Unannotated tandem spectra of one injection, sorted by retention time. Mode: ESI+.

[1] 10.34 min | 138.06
strong (>30%): 95.888 120.002
medium (5-30%): 110.033 96.880 120.976 95.017 82.102 67.884
weak (<5%): 71.989 69.020 108.024 111.056

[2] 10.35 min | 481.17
strong (>30%): 463.084 462.212
medium (5-30%): 445.078 463.989 436.247 444.275 275.169 437.177 435.067 419.233 450.196 451.128 257.143 434.249 421.317 449.151 426.083
weak (<5%): 401.148 471.934 453.304 418.277 427.273 452.182 382.068 409.220 459.896 417.163 471.341

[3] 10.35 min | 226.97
strong (>30%): 209.070 208.098
medium (5-30%): 179.985 198.095 199.099 184.164 191.055 185.180 197.062 180.985 194.062 210.029 167.027 138.092 179.038 194.913 166.097
weak (<5%): 140.112 168.098 169.006 149.055 203.244 113.113 210.961 165.130 157.096 182.146 170.948

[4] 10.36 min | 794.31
strong (>30%): 776.108
medium (5-30%): 758.172 750.219 776.970 763.933 785.062 758.879 734.290 764.847 775.254 763.358 771.667 732.290
weak (<5%): 744.221 778.885 692.664 627.139 782.830 396.250 704.418 402.886 553.278 746.164 449.142 658.111 720.126 599.819 762.158

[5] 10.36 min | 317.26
strong (>30%): 299.096 287.158
medium (5-30%): 269.217 271.049 300.183 281.149 273.052 289.116 257.217
weak (<5%): 288.315 272.061 205.162 285.127 232.096 243.160 218.101 274.174 275.000 256.273 202.914 258.242 239.073 217.003 270.158

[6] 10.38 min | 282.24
strong (>30%): 264.157
medium (5-30%): 152.107 236.223 264.944 97.904
weak (<5%): 194.223 94.914 254.091 246.223 173.095 108.905 250.135 121.039 134.175 191.044 106.934 122.965 135.129 137.058 252.217 165.018 138.147 176.963

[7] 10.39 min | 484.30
strong (>30%): 466.086
medium (5-30%): 208.060 467.094 440.245 448.195 454.158 449.080 438.081 465.345 422.243 484.294 441.171 439.220
weak (<5%): 241.123 437.157 410.244 421.363 259.005 404.240 209.158 456.221 351.228 452.047 392.214 447.549 231.095 379.115 457.121

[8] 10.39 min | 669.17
strong (>30%): 651.090 650.222
medium (5-30%): 625.317 633.220 632.340 638.203 607.246 652.041 624.345 639.264 623.122 621.203 615.080 637.053 605.281 606.432
weak (<5%): 616.119 588.280 579.324 619.890 560.272 580.189 608.110 622.167 597.431 331.982 572.430 578.235

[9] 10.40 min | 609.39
strong (>30%): 591.158 592.206
medium (5-30%): 573.165 565.176 579.256
weak (<5%): 574.318 590.561 599.706 548.092 397.265 547.103 353.171 564.240

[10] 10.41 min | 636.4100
strong (>30%): 591.205 618.116 618.962
medium (5-30%): 592.279 600.255 601.123 547.383 574.234 606.184
weak (<5%): 583.169 590.093 564.739 593.342 607.248 503.339 627.191 573.153 608.296 265.086 572.232 576.180 396.793 309.191 552.027 567.354 548.324 614.408 529.114

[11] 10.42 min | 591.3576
strong (>30%): 573.174 574.221
medium (5-30%): 547.064 561.181 555.267 220.974 548.288 177.161 309.230 556.159 503.284 371.246 265.204 572.434 459.119 526.920 545.136 574.999 529.354
weak (<5%): 353.289 485.078 554.185 582.431 581.693 546.014 547.594 559.096 575.717

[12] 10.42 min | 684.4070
strong (>30%): 666.355 570.176
medium (5-30%): 454.333 227.176 640.418 648.238
weak (<5%): 667.164 487.286 665.270 553.108 344.222

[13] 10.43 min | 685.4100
strong (>30%): 666.276 667.252 570.170
medium (5-30%): 571.116 454.358 227.118 640.436 641.400 648.383
weak (<5%): 553.258 455.340 649.339 471.293 323.245 667.892 655.297 519.312 228.155

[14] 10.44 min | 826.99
strong (>30%): 808.157 809.183
medium (5-30%): 797.115 782.394 790.025 796.239 765.183 791.215 773.044 676.917 754.622 798.023 780.662 783.220 745.329 761.884 591.547 794.889 589.275 817.154 764.333 748.208
weak (<5%): 778.121 263.213 729.073 515.229 622.320 666.318

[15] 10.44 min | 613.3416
strong (>30%): 595.095
medium (5-30%): 596.145 569.163 577.092 583.107 604.258 568.245 581.052 533.313
weak (<5%): 560.120 551.258 598.601 582.573 577.951 559.145 547.132 515.242 566.860 396.343 565.191 511.783 413.814 603.758 549.125 599.318 552.253

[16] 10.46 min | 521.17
strong (>30%): 503.171
medium (5-30%): 477.316 502.270 491.199 485.146 504.108 476.226 475.240 512.220 459.256 490.294
weak (<5%): 457.115 511.623 478.192 458.320 441.200 439.118 466.134 405.193 484.343 467.101 461.218 417.192 449.243 392.101

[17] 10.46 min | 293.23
strong (>30%): 166.045
medium (5-30%): 167.083 275.067
weak (<5%): 274.230 248.123 123.972 246.993

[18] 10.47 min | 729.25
strong (>30%): 711.101 710.286
medium (5-30%): 685.401 711.832 699.213 683.445 684.311 720.257 667.100 675.148 693.010 692.247 561.121 558.249 269.285 504.126 719.642 696.915 666.443 664.411
weak (<5%): 698.386 490.235 706.825 372.357 613.612 647.224 579.209 713.272

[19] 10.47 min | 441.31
strong (>30%): 423.123 424.106
medium (5-30%): 397.269 395.093 405.046 406.108 411.130 398.285 380.231 393.129 381.196 382.126 431.991 422.364 411.863 379.149
weak (<5%): 409.027 314.318 378.438 413.945 413.137 377.191 375.242 313.194 396.141 417.819 387.194 308.371

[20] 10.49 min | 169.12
strong (>30%): 110.975
medium (5-30%): 151.045 126.945 108.953
weak (<5%): 123.006

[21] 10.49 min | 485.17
strong (>30%): 467.096 466.223
medium (5-30%): 441.150 439.010 440.302 449.089 454.284 468.176 475.888 448.307 438.213 455.113 431.304 423.149
weak (<5%): 421.180 422.325 456.228 437.264 414.011 339.240 425.170 402.845 424.329 342.328 385.253 412.428 426.178 312.319

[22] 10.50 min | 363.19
strong (>30%): 345.171 327.111
medium (5-30%): 319.100 301.186 261.101 344.220 346.152 279.162 283.230 317.170 318.077 328.140 299.155 243.088 333.126
weak (<5%): 316.108 302.042 274.209 275.267 315.274 262.104 300.239 314.300 307.263 320.177 309.213 334.171 354.339

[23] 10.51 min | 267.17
strong (>30%): 249.089 126.999
medium (5-30%): 221.023 166.078 238.068
weak (<5%): 206.109 183.064 223.149 231.098 181.990 250.144 207.133 168.001 151.938 225.042

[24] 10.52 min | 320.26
strong (>30%): 302.169
medium (5-30%): 276.275 192.222 121.008 274.156 124.000 112.002 149.037 303.158 290.236 215.166 160.942 284.153 107.045 292.077 288.250 260.139 163.102 134.985 310.839 232.143 175.110 277.323 189.175
weak (<5%): 119.038 258.252 243.165 256.133

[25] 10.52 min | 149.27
strong (>30%): 120.983 131.083
medium (5-30%): 106.967 104.965 102.935 93.108 117.019
weak (<5%): 134.128 106.043

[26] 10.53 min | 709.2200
strong (>30%): 691.263 690.419
medium (5-30%): 665.308 672.727 678.249 647.169 673.424 679.288 663.077 700.390 664.453 656.176 609.115
weak (<5%): 634.321 667.374 618.474 687.694 674.172 620.541 659.091 677.440 696.686 563.285 666.286 587.266 433.257 396.239 643.643

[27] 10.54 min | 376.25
strong (>30%): 358.220 234.102 359.042
medium (5-30%): 357.134 330.208 332.216 340.164 204.116 341.028 316.314 344.170 367.130 331.161 346.148 314.267 348.159 318.341
weak (<5%): 329.191 345.300 274.011 235.264 315.097 304.321 275.161 305.257 338.201 152.147 322.236

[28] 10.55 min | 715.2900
strong (>30%): 697.234 696.635
medium (5-30%): 678.898 698.337 671.282 685.322 653.005 670.455 635.168 705.779 686.506 679.546 706.299 683.457 627.386
weak (<5%): 654.880 678.338 657.264 643.302 684.423 548.364 506.419 665.421 523.371 661.031 667.359 672.137 706.817

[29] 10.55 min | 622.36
strong (>30%): 604.241 605.188
medium (5-30%): 586.268 578.398 592.349 587.107 612.951 577.098
weak (<5%): 562.260 561.453 560.257 498.907 591.839 576.063 559.161 579.326 574.459 577.824 613.785 590.244 400.191 551.246 500.286 542.283 569.378 494.174 587.634 599.654

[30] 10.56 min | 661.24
strong (>30%): 643.187 495.202 642.211 592.207 564.211
medium (5-30%): 617.165 631.236 625.248 644.195 652.478 599.218 651.740 630.190 508.424 624.539 461.174 601.379 582.304
weak (<5%): 581.019 600.227 613.173 618.297 571.169 574.308 598.313 616.238 441.152 463.250

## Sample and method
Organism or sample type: Ircinia campana
MS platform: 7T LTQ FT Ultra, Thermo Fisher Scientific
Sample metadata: method: reverse phase LC, positive ESI, FT-ICR; setting: near-shore hard bottom reef; treatment: inhalant reef water; material: seawater dissolved organic matter extract
Data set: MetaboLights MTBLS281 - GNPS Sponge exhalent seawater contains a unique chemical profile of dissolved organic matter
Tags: Coral reef sea water
